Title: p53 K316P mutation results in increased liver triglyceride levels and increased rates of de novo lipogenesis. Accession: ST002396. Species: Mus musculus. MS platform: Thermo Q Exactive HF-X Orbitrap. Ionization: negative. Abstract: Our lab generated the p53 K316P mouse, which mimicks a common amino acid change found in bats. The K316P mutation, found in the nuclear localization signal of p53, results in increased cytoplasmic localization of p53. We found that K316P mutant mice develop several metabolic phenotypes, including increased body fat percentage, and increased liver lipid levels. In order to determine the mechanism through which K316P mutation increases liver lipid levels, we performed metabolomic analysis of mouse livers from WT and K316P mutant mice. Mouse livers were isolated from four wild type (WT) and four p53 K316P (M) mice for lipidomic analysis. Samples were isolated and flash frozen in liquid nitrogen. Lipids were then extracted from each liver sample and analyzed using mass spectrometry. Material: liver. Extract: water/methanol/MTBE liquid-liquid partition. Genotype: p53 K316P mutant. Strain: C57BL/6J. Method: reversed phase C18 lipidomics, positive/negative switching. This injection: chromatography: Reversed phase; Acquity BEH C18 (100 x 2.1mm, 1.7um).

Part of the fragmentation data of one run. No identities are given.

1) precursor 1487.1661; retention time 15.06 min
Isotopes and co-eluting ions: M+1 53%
217.2408 (1000)  1117.0576 (234)  196.0383 (225)

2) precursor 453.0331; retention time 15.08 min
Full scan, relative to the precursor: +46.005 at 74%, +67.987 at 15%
453.0346 (1000)  213.0146 (391)  216.0423 (333)  143.0105 (171)  392.9790 (99)  379.6667 (61)  196.8781 (59)

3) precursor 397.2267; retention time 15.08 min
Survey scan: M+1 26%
397.2273 (1000)  96.9589 (468)  61.0056 (193)  376.9860 (120)  204.0754 (89)  106.9077 (86)

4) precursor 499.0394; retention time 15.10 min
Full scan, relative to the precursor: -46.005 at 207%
453.0341 (1000)  213.0142 (156)  71.9320 (122)

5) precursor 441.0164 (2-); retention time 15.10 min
441.0164 (1000)  96.9591 (172)  218.8299 (128)  400.9876 (80)  61.3236 (62)  59.1277 (58)  58.1660 (56)  92.1582 (53)

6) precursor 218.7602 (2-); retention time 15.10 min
198.9999 (1000)  198.9825 (874)  178.9927 (710)  170.9869 (412)  199.0174 (257)  154.9907 (238)  190.9935 (219)  132.9902 (196)  60.6554 (193)  73.7013 (167)  51.0541 (165)  104.0370 (151)  145.8363 (149)  210.9826 (146)  111.7967 (136)  54.4016 (134)  52.7100 (126)

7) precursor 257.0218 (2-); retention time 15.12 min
213.0141 (1000)  257.0256 (562)  216.9888 (324)  236.9966 (183)  61.0115 (146)  228.9889 (106)  221.8425 (101)  107.6726 (79)  64.3687 (73)  83.5073 (69)  56.3607 (61)  166.6854 (57)  104.5807 (55)

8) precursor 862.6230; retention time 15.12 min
217.2076 (1000)  213.0142 (461)  273.0433 (282)  428.9462 (276)  577.0992 (258)  240.0866 (252)  198.0934 (219)

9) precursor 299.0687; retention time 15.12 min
257.0218 (1000)  278.9850 (604)  299.0684 (477)  216.8906 (224)  253.2543 (108)  213.0141 (104)  259.0000 (66)  250.9925 (62)  182.9871 (57)  238.9926 (57)  59.9543 (48)  55.9834 (46)

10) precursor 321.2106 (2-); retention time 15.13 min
321.2107 (1000)  96.9590 (458)  254.9863 (114)  300.9908 (113)  216.8954 (78)  280.9830 (50)  60.7337 (47)  252.9873 (46)  240.9905 (32)  260.9973 (32)  272.9949 (31)  297.7643 (29)  81.8478 (29)  58.1283 (26)  88.9541 (26)  80.6959 (25)  73.4700 (24)  66.8543 (22)  68.3559 (22)

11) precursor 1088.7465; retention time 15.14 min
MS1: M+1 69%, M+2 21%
197.1294 (1000)  155.0815 (558)  186.1236 (434)  256.2032 (393)  1088.7361 (348)  893.6174 (347)  143.1182 (300)  508.3460 (290)  299.2104 (273)  1055.7484 (265)  144.1024 (247)  101.0707 (242)  225.1615 (241)  254.8714 (222)

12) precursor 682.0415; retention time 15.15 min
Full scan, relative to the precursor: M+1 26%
453.0323 (1000)  682.0422 (654)  61.0114 (550)  143.0100 (410)  213.0139 (396)  424.2129 (280)  452.3576 (248)  504.8754 (240)  638.2030 (239)  188.0030 (227)  306.2167 (221)

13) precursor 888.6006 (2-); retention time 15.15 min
227.2012 (1000)  302.2371 (683)  713.2959 (283)  888.5941 (258)  774.4997 (246)  652.3912 (239)  898.5757 (193)  173.2530 (188)  1424.3939 (182)  367.7770 (168)  161.5034 (146)

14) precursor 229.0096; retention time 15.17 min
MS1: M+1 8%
229.0094 (1000)

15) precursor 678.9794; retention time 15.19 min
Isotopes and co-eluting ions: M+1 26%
166.9919 (1000)  678.9766 (226)  314.9860 (204)  61.0043 (73)  452.6841 (36)  391.8479 (35)  101.0274 (32)

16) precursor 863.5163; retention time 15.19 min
213.0151 (1000)  61.0057 (971)  302.2395 (814)  281.8073 (437)  212.7584 (384)

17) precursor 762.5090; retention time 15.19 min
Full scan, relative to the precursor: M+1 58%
61.0086 (1000)  755.7455 (495)  706.1337 (491)  653.0693 (415)  159.1642 (407)  310.8187 (398)  712.2585 (394)  302.3337 (384)  78.0280 (378)

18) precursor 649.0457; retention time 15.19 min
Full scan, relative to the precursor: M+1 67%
649.0430 (1000)  435.0237 (238)  61.0024 (204)  584.0526 (112)  66.9401 (107)  604.6938 (105)  521.7056 (104)  162.1829 (103)  364.7592 (93)

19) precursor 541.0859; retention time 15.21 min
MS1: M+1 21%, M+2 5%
497.0951 (1000)  213.0138 (781)  195.0231 (83)  333.1806 (32)  453.4403 (32)  126.1015 (27)

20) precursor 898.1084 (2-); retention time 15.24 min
227.2020 (1000)  302.2338 (732)  1042.1647 (540)  277.1151 (461)  679.4092 (417)  288.8998 (406)  248.1975 (403)  248.3607 (399)  212.6608 (375)

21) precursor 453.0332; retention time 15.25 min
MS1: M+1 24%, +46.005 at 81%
453.0341 (1000)  213.0139 (461)  143.0098 (233)  302.2375 (174)  61.0110 (120)  412.9868 (76)  95.1225 (69)  239.0113 (64)  96.9591 (61)  108.0068 (53)  69.0929 (53)  286.9044 (53)  224.8762 (52)  191.8593 (52)

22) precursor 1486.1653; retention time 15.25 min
758.2400 (1000)  719.7464 (968)  1152.5715 (967)  273.1014 (936)  1152.0569 (927)  303.1277 (924)  228.2592 (905)  343.8122 (905)  141.1626 (853)

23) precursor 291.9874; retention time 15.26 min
228.0250 (1000)  291.9870 (942)  217.2342 (70)  217.2581 (46)  189.0453 (21)

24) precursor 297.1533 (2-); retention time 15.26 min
297.1529 (1000)  183.0111 (90)  276.9870 (89)  256.9833 (55)  218.9174 (38)  228.9880 (31)  184.0184 (20)  256.0267 (19)  60.1480 (19)  60.6544 (17)  141.1127 (15)  97.0418 (15)  88.9184 (14)  123.8749 (13)

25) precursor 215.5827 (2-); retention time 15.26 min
194.9874 (1000)  166.9927 (727)  125.8728 (587)  218.9067 (400)  195.0054 (317)  60.6519 (288)  116.9954 (279)  128.9949 (224)  77.3672 (203)  136.5382 (191)  158.4174 (179)  205.7871 (172)  63.4386 (163)  101.2777 (161)  116.5153 (158)  52.7997 (147)

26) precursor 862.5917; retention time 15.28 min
213.0140 (1000)  61.0050 (941)  792.7983 (479)  70.9174 (449)  125.0110 (429)  89.9464 (410)

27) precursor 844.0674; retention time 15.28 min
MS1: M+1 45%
214.9420 (1000)  60.9600 (172)  838.4113 (162)  466.7786 (151)  209.1025 (146)  280.7257 (134)  731.7509 (131)  226.9467 (129)

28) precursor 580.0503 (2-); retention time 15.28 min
580.0499 (1000)  214.9384 (202)  214.9124 (171)  60.9583 (75)  367.0373 (64)  91.6215 (45)  136.4868 (44)  487.3681 (44)  191.5423 (44)  247.9322 (43)  61.2146 (42)  67.3976 (40)

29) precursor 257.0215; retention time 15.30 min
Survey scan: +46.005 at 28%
213.0142 (1000)  257.0205 (629)  216.9896 (277)  228.9888 (204)  236.9961 (163)  190.9925 (112)  96.9284 (93)

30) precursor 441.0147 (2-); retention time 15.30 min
441.0170 (1000)  216.0536 (206)  96.9591 (202)  60.7958 (107)  190.3702 (61)  372.9985 (60)  82.4872 (56)  280.0782 (56)  114.0080 (52)  68.3935 (51)  155.4677 (51)  92.5508 (49)  159.3283 (49)  178.7231 (46)  164.2037 (46)  50.2793 (45)
